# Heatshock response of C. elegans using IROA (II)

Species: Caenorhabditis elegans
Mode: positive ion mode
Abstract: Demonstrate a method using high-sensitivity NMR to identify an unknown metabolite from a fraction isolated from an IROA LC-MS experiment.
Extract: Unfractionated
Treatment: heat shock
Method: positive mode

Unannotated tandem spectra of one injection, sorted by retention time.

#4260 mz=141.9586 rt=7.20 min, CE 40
- 100.0413=0.081
- 88.0231=0.326
- 79.0179=1.000
- 70.0126=0.378
- 61.0075=0.046
- 56.9651=0.058

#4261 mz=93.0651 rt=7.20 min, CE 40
- 93.0650=0.034
- 91.0538=0.033
- 80.0344=0.181
- 76.0942=0.116
- 71.0291=1.000
- 62.0240=0.086

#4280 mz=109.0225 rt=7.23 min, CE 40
- 96.0093=0.104
- 87.0040=1.000
- 86.0063=0.053
- 77.9988=0.173

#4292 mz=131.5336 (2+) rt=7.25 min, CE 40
- 113.9637=0.224
- 100.5100=0.044
- 99.5122=0.104
- 98.5121=0.205
- 98.0075=0.032
- 97.0096=0.080
- 96.0094=0.064
- 89.5070=0.043
- 89.0020=0.079
- 88.0042=0.187
- 87.5055=0.058
- 87.0041=1.000
- 86.5057=0.052
- 86.0965=0.045
- 86.0064=0.030
- 77.9988=0.179

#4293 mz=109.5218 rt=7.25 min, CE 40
- 96.0094=0.103
- 88.0040=0.034
- 87.0041=1.000
- 86.0064=0.054
- 77.9988=0.172

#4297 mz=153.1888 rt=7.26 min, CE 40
- 136.1624=0.033
- 131.9744=0.141
- 119.1356=0.056
- 113.9638=1.000
- 111.9684=0.060
- 109.1013=0.060
- 98.0074=0.037
- 97.0097=0.089
- 90.9477=0.124
- 89.0020=0.085
- 88.0043=0.178
- 87.0042=0.054
- 76.0943=0.279
- 75.0910=0.056
- 72.9372=0.667
- 71.9404=0.033
- 70.9419=0.034
- 67.0544=0.049

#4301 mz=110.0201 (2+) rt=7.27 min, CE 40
- 131.9742=0.094
- 113.9637=0.334
- 98.5122=0.038
- 96.0094=0.099
- 88.5031=0.040
- 88.0042=0.041
- 87.5058=0.052
- 87.0041=1.000
- 86.5056=0.040
- 86.0063=0.045
- 77.9988=0.177

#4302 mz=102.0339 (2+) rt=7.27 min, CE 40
- 100.0757=1.000
- 88.0232=0.114
- 79.0179=0.270
- 76.5152=0.066
- 70.0127=0.144
- 67.5100=0.169
- 61.0400=0.041
- 60.0447=0.149
- 59.0607=0.174
- 58.5049=0.189
- 56.9651=0.395

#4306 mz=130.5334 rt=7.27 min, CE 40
- 113.9637=0.231
- 97.0096=0.063
- 96.0094=0.065
- 88.0042=0.159
- 87.0041=1.000
- 86.0965=0.034
- 86.0064=0.054
- 77.9988=0.186

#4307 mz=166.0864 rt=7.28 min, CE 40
- 120.0809=0.080
- 102.9703=0.049
- 84.9597=1.000

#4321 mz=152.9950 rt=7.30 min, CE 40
- 136.1624=0.075
- 131.9743=0.193
- 119.1356=0.144
- 115.9641=0.081
- 113.9637=1.000
- 111.9684=0.134
- 98.0073=0.109
- 97.0096=0.302
- 90.9477=0.118
- 89.0019=0.226
- 88.0043=0.550
- 87.0041=0.814
- 77.9987=0.134
- 76.0942=0.726
- 75.0909=0.149
- 72.9372=0.583
- 71.9403=0.081
- 70.9419=0.099

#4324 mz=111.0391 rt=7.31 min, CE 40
- 96.0094=0.098
- 88.0041=0.046
- 87.0041=1.000
- 77.9988=0.170
